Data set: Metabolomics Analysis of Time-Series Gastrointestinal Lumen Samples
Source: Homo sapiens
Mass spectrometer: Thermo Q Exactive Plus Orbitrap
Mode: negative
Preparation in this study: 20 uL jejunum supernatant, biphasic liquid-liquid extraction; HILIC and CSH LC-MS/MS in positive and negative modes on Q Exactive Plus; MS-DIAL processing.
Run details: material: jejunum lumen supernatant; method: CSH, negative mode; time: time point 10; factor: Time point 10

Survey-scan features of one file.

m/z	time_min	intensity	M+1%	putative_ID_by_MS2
212.0154	9.62	1.4e6	-
141.0154	9.63	2.7e7	-
126.9998	9.70	3.4e6	-
141.0153	9.73	2.7e7	-
126.9997	9.77	3.8e6	-
212.0148	9.78	1.4e6	-
126.9997	9.80	3.7e6	-
141.0153	9.81	2.7e7	-
212.1303	9.83	1.5e6	-
141.0153	9.85	2.7e7	-
141.0153	9.92	2.9e7	-
141.0153	9.97	3.0e7	-
212.0643	10.00	2.3e6	-
141.0153	10.00	2.9e7	-
212.1287	10.03	1.5e6	-
126.9998	10.05	3.1e6	-
141.0154	10.08	3.0e7	-
212.0171	10.09	1.5e6	-
126.9997	10.12	4.1e6	-
212.1334	10.12	1.3e6	-
141.0154	10.23	3.1e7	-
126.9997	10.23	4.5e6	-
126.9997	10.33	4.2e6	-
141.0154	10.36	3.1e7	-
126.9999	10.41	3.9e6	-
212.0153	10.42	1.5e6	-
141.0154	10.54	3.2e7	-
212.1309	10.57	1.6e6	-
141.0154	10.58	3.2e7	-
212.0182	10.59	1.5e6	-
126.9997	10.62	4.1e6	-
141.0153	10.64	3.2e7	-
141.0153	10.68	3.2e7	-
212.1297	10.69	1.5e6	-
141.0153	10.74	3.3e7	-
126.9997	10.74	4.5e6	-
212.0176	10.75	1.5e6	11
141.0153	10.81	3.3e7	-
141.0154	10.89	3.5e7	-
158.9740	10.89	2.7e6	3
291.0066	10.91	1.9e6	-
212.0190	10.91	1.3e6	-
141.0154	10.95	3.6e7	-
217.0018	10.95	5.1e6	-
212.0175	10.95	1.6e6	-
212.1311	11.00	1.7e6	9
126.9997	11.03	4.8e6	-
212.1280	11.03	1.3e6	-
141.0154	11.17	3.7e7	-
212.1281	11.18	1.4e6	-
126.9997	11.24	4.8e6	-
141.0154	11.27	3.8e7	-
212.0150	11.27	1.3e6	-
141.0154	11.32	3.8e7	-
212.0149	11.46	1.4e6	-
299.0051	11.56	1.2e6	-
141.0154	11.58	3.8e7	-
373.0093	11.58	1.8e6	-
141.0154	11.62	3.6e7	-
126.9997	11.66	4.5e6	-
141.0154	11.69	3.9e7	-
126.9997	11.70	4.6e6	-
387.0251	11.71	2.2e6	-
212.0148	11.74	1.4e6	-
184.0422	11.76	1.5e6	-
141.0154	11.77	4.4e7	-
212.1277	11.77	1.4e6	-
126.9997	11.79	4.6e6	-
212.0184	11.79	1.7e6	-
244.0637	11.79	1.9e6	-
358.1501	11.82	1.5e6	-
391.2874	11.83	3.5e7	24
505.3737	11.83	8.1e6	40	C27H53O8-
463.3268	11.83	5.6e6	28
377.2717	11.85	7.0e6	22
491.3579	11.85	1.5e6	36
141.0154	11.90	3.4e7	-
212.1318	11.92	1.5e6	-
212.0151	12.04	1.3e6	-
367.2428	12.14	3.0e6	21
141.0154	12.16	2.8e7	-
393.2822	12.16	1.9e6	-
212.0176	12.16	1.5e6	-
212.1302	12.21	1.4e6	11
141.0154	12.29	2.5e7	-
212.0196	12.31	1.2e6	-
141.0154	12.34	2.5e7	-
212.0188	12.36	1.4e6	-
139.0055	12.42	1.3e6	-
126.9997	12.43	1.4e6	-
293.1749	12.44	1.5e6	-
212.0162	12.47	1.4e6	-
126.9997	12.49	1.5e6	-
255.2321	12.51	3.2e6	-
143.1062	12.55	1.7e6	-
141.0154	12.55	2.5e7	-
433.3341	12.55	6.6e6	28
283.2633	12.55	3.1e6	-
141.0154	12.64	2.6e7	-
197.0474	12.67	3.0e6	5
288.0298	12.68	3.4e6	13
287.9934	12.68	3.4e6	14
235.9726	12.68	3.3e6	6
244.0637	12.69	3.3e6	10
455.0124	12.70	1.3e7	12
537.0152	12.70	1.1e7	16
358.9939	12.70	5.1e6	10
522.9995	12.70	5.0e6	9
440.9966	12.70	4.7e6	-
209.0033	12.70	3.8e6	-
605.0028	12.70	3.6e6	-
687.0059	12.70	3.0e6	-
184.0422	12.70	2.8e6	7
276.9908	12.70	2.3e6	-
166.0315	12.70	1.8e6	-
508.9840	12.70	1.6e6	-
590.9874	12.70	1.4e6	-
141.0154	12.71	1.7e8	5
305.0221	12.71	4.1e7	8
387.0250	12.71	3.8e7	12
223.0189	12.71	2.2e7	7
469.0278	12.71	2.2e7	13
373.0093	12.71	1.8e7	9
126.9997	12.71	1.4e7	4
551.0309	12.71	1.3e7	16
291.0066	12.71	1.2e7	7
633.0341	12.71	7.5e6	19
619.0183	12.71	7.2e6	18
715.0375	12.71	5.0e6	19
701.0217	12.71	4.9e6	-
783.0248	12.71	2.3e6	-
358.1502	12.71	1.9e6	25
299.0051	12.71	1.2e6	-
345.0145	12.71	1.8e6	-
427.0173	12.71	1.6e6	-
234.9747	12.71	1.5e6	-
158.9740	12.73	1.7e7	-
159.9742	12.73	1.9e6	10
126.9997	12.74	5.0e6	-
212.1299	12.76	1.3e6	10
141.0154	12.89	1.6e7	-
